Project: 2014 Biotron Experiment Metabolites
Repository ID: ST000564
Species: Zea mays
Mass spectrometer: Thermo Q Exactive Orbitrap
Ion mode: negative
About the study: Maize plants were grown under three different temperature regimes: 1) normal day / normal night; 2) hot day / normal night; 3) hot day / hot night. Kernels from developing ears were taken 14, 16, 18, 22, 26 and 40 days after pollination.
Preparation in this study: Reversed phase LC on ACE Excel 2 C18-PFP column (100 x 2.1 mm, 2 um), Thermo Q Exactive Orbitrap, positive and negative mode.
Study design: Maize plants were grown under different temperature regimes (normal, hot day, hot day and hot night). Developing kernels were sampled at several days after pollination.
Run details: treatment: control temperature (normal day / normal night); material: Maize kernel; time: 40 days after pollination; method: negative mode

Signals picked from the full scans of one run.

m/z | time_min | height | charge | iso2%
520.2058 | 8.67 | 3.1e4 | - | -
401.1815 | 8.68 | 5.9e4 | 1 | -
140.9861 | 8.68 | 5.5e4 | - | -
493.1301 | 8.68 | 2.9e4 | - | -
146.9610 | 8.69 | 1.5e5 | - | -
413.1455 | 8.70 | 2.0e5 | 1 | -
89.0240 | 8.71 | 1.3e5 | - | -
535.1086 | 8.71 | 1.2e5 | 1 | -
129.9757 | 8.71 | 1.0e5 | - | -
453.1006 | 8.71 | 7.9e4 | 1 | -
451.0493 | 8.71 | 6.0e4 | - | -
405.0430 | 8.71 | 4.4e4 | - | -
189.0041 | 8.72 | 4.5e4 | - | -
174.9497 | 8.72 | 3.3e4 | - | -
491.1196 | 8.73 | 7.0e4 | - | -
473.0308 | 8.73 | 4.2e4 | - | -
112.9724 | 8.74 | 5.9e4 | - | -
325.0922 | 8.74 | 3.0e4 | - | -
153.0191 | 8.75 | 5.9e4 | - | -
190.9913 | 8.75 | 5.8e4 | - | -
130.9924 | 8.75 | 3.4e4 | - | -
603.2260 | 8.75 | 3.3e4 | 1 | -
96.9597 | 8.76 | 2.0e5 | - | -
535.2397 | 8.76 | 1.6e5 | 1 | -
611.0974 | 8.76 | 6.4e4 | 1 | -
351.0698 | 8.76 | 3.7e4 | - | -
194.9883 | 8.76 | 1.0e5 | - | -
501.1873 | 8.77 | 5.8e4 | 1 | -
92.0066 | 8.78 | 2.2e5 | - | -
559.2034 | 8.78 | 6.1e4 | 1 | -
667.1884 | 8.78 | 5.2e4 | - | -
140.9861 | 8.78 | 5.1e4 | - | -
611.5974 | 8.78 | 4.4e4 | - | -
470.1669 | 8.78 | 3.7e4 | - | -
424.1618 | 8.80 | 5.7e4 | - | -
163.0037 | 8.80 | 5.4e4 | - | -
174.9498 | 8.81 | 3.0e4 | - | -
112.9542 | 8.81 | 4.3e4 | - | -
585.6005 | 8.81 | 3.1e4 | - | -
468.1512 | 8.81 | 3.1e4 | - | -
533.1298 | 8.81 | 2.9e4 | - | -
361.2223 | 8.82 | 6.3e4 | 1 | -
467.1524 | 8.82 | 5.4e4 | - | -
399.1657 | 8.83 | 2.2e5 | 1 | -
96.9597 | 8.83 | 1.9e5 | - | -
217.1076 | 8.83 | 4.9e4 | - | -
261.0351 | 8.83 | 2.9e4 | - | -
603.0998 | 8.83 | 2.2e5 | 1 | -
559.1096 | 8.83 | 6.4e4 | - | -
113.0177 | 8.83 | 4.4e4 | - | -
625.0817 | 8.84 | 1.1e5 | 1 | -
515.1198 | 8.84 | 8.0e4 | 1 | -
609.1469 | 8.84 | 3.8e4 | 1 | -
261.1340 | 8.84 | 3.3e4 | - | -
577.1200 | 8.84 | 3.0e4 | - | -
113.1101 | 8.84 | 2.9e4 | - | -
289.0824 | 8.84 | 7.9e4 | 1 | -
643.0907 | 8.84 | 7.4e4 | 1 | -
639.1566 | 8.84 | 6.8e4 | 1 | -
707.1930 | 8.84 | 3.3e4 | 1 | -
93.0075 | 8.85 | 9.8e4 | - | -
585.1002 | 8.85 | 5.4e4 | - | -
187.0975 | 8.85 | 3.5e4 | - | -
512.1776 | 8.86 | 6.3e4 | 1 | -
172.0695 | 8.86 | 3.3e4 | - | -
112.9724 | 8.86 | 7.1e4 | - | -
637.1762 | 8.86 | 7.0e4 | 1 | 10
90.9937 | 8.86 | 4.7e4 | - | -
212.9788 | 8.86 | 3.3e4 | - | -
703.1997 | 8.87 | 6.3e4 | 1 | -
239.0535 | 8.87 | 6.0e4 | - | -
447.0938 | 8.87 | 5.5e4 | 1 | -
140.9861 | 8.88 | 4.7e4 | - | -
112.9531 | 8.88 | 4.5e4 | - | -
651.1194 | 8.88 | 2.9e4 | 1 | -
607.1660 | 8.89 | 5.6e4 | 1 | -
519.1131 | 8.89 | 3.3e4 | 2 | -
96.9597 | 8.89 | 1.9e5 | - | -
75.0081 | 8.89 | 9.3e4 | - | -
723.1877 | 8.90 | 5.6e4 | 1 | -
620.1410 | 8.91 | 3.7e4 | 1 | -
458.2048 | 8.91 | 8.3e4 | 1 | -
234.9116 | 8.91 | 3.4e4 | - | -
494.1825 | 8.91 | 2.9e4 | - | -
552.2221 | 8.92 | 3.4e4 | - | -
520.2560 | 8.92 | 3.0e4 | 1 | -
520.1769 | 8.92 | 2.9e4 | - | -
534.2014 | 8.92 | 2.8e4 | - | -
472.2016 | 8.93 | 2.1e5 | 1 | 33
113.0170 | 8.93 | 4.6e4 | - | -
572.1983 | 8.93 | 9.0e4 | 1 | -
557.1403 | 8.93 | 5.5e4 | - | -
499.2188 | 8.93 | 5.3e4 | 1 | -
526.1932 | 8.93 | 3.9e4 | - | -
551.2198 | 8.94 | 1.7e5 | - | -
267.0874 | 8.94 | 4.5e4 | - | -
417.1143 | 8.94 | 3.1e4 | - | -
91.0263 | 8.94 | 3.1e4 | - | -
349.1267 | 8.95 | 7.6e4 | - | -
327.1450 | 8.95 | 5.8e4 | 1 | -
176.9521 | 8.95 | 4.1e4 | - | -
281.1392 | 8.96 | 2.4e5 | 1 | -
578.1445 | 8.96 | 9.4e4 | 1 | -
157.0867 | 8.96 | 4.7e4 | - | -
112.9544 | 8.96 | 4.6e4 | - | -
90.9808 | 8.96 | 3.1e4 | - | -
600.1255 | 8.96 | 3.0e4 | - | -
747.1878 | 8.96 | 4.8e4 | 1 | -
266.0667 | 8.96 | 3.6e4 | 1 | -
628.6012 | 8.96 | 2.9e4 | - | -
639.0886 | 8.96 | 2.8e4 | - | -
175.0974 | 8.97 | 4.0e4 | - | -
701.1837 | 8.97 | 2.9e4 | - | -
673.3075 | 8.97 | 2.2e5 | 1 | 11
200.1289 | 8.97 | 5.8e4 | - | -
741.2941 | 8.97 | 5.7e4 | 1 | -
201.1131 | 8.98 | 3.2e4 | - | -
261.1339 | 8.99 | 9.4e4 | 1 | -
534.2214 | 9.00 | 6.1e4 | 1 | -
710.6887 | 9.00 | 3.0e4 | - | -
628.0985 | 9.01 | 4.5e4 | - | -
132.8678 | 9.03 | 2.1e5 | - | -
199.0431 | 9.03 | 1.1e5 | 1 | 9
521.1234 | 9.03 | 4.8e4 | 1 | -
96.9597 | 9.03 | 1.9e5 | - | -
621.1098 | 9.04 | 3.0e5 | 1 | 9
463.0878 | 9.04 | 1.6e5 | 1 | -
643.0903 | 9.04 | 1.2e5 | 1 | 10
243.9467 | 9.04 | 6.7e4 | - | -
577.1206 | 9.04 | 4.9e4 | 1 | -
347.1105 | 9.04 | 4.0e4 | - | -
279.1236 | 9.05 | 1.5e5 | 1 | -
587.2330 | 9.05 | 7.4e4 | 1 | -
533.1300 | 9.05 | 4.7e4 | 1 | -
449.1089 | 9.05 | 4.6e4 | - | -
163.0398 | 9.06 | 2.3e5 | 1 | -
92.0065 | 9.06 | 2.0e5 | - | -
289.0718 | 9.06 | 5.8e4 | 1 | -
299.9188 | 9.07 | 3.1e4 | - | -
496.2458 | 9.08 | 3.6e4 | - | -
711.1426 | 9.08 | 3.2e4 | 1 | -
710.1886 | 9.09 | 4.5e4 | - | -
367.0663 | 9.09 | 3.1e4 | - | -
151.0398 | 9.09 | 2.9e4 | - | -
691.2446 | 9.10 | 8.3e4 | 1 | -
167.0348 | 9.11 | 2.8e5 | 1 | -
91.0266 | 9.12 | 2.9e4 | - | -
343.1396 | 9.12 | 1.5e5 | 1 | -
485.1661 | 9.12 | 3.7e4 | - | -
450.2395 | 9.12 | 3.6e4 | - | -
173.0816 | 9.13 | 5.5e4 | - | -
179.0746 | 9.13 | 4.8e4 | - | -
90.9935 | 9.13 | 3.8e4 | - | -
96.9597 | 9.14 | 2.0e5 | - | -
146.9610 | 9.14 | 1.7e5 | - | -
361.2224 | 9.14 | 9.6e4 | 1 | -
75.0081 | 9.16 | 8.7e4 | - | -
736.2095 | 9.16 | 7.8e4 | 1 | -
185.0816 | 9.16 | 3.5e4 | - | -
149.0242 | 9.17 | 5.5e4 | - | -
457.1713 | 9.19 | 3.0e5 | 1 | 4
501.1608 | 9.19 | 3.6e4 | 1 | -
525.1582 | 9.20 | 4.7e4 | 1 | -
545.2237 | 9.20 | 2.9e4 | - | -
908.2367 | 9.21 | 6.6e4 | 1 | 18
91.0127 | 9.21 | 4.4e4 | - | -
373.1868 | 9.21 | 3.2e4 | - | -
427.1602 | 9.22 | 6.2e4 | 1 | -
617.0769 | 9.22 | 5.6e4 | 1 | -
707.1930 | 9.22 | 4.3e4 | 1 | -
571.0704 | 9.22 | 4.0e4 | 1 | -
92.0066 | 9.23 | 2.1e5 | - | -
505.0982 | 9.23 | 1.3e5 | 1 | -
112.9722 | 9.23 | 5.9e4 | - | -
113.0177 | 9.23 | 4.8e4 | - | -
629.6634 | 9.23 | 4.0e4 | - | -
496.1829 | 9.24 | 3.8e4 | 1 | -
96.9597 | 9.25 | 1.9e5 | - | -
246.9363 | 9.25 | 3.7e4 | - | -
547.1488 | 9.26 | 3.9e4 | - | -
174.9498 | 9.27 | 2.9e4 | - | -
223.0613 | 9.28 | 4.7e4 | - | -
164.0351 | 9.28 | 3.9e4 | - | -
541.1467 | 9.28 | 3.9e4 | 1 | -
193.0505 | 9.30 | 7.0e4 | 1 | -
98.9555 | 9.30 | 3.6e4 | - | -
543.2075 | 9.31 | 5.4e4 | 1 | -
96.9597 | 9.32 | 2.0e5 | - | -
221.0067 | 9.32 | 8.5e4 | - | -
243.1231 | 9.32 | 4.7e4 | - | -
345.0543 | 9.32 | 4.7e4 | - | -
112.9546 | 9.32 | 3.6e4 | - | -
145.0869 | 9.33 | 1.1e5 | - | -
271.0498 | 9.33 | 4.9e4 | 1 | -
143.0713 | 9.33 | 3.0e4 | - | -
277.0662 | 9.33 | 1.5e5 | 1 | -
359.1347 | 9.38 | 5.3e4 | 1 | -
91.0126 | 9.38 | 4.5e4 | - | -
245.0455 | 9.39 | 8.5e4 | - | -
629.1633 | 9.39 | 5.5e4 | 2 | -
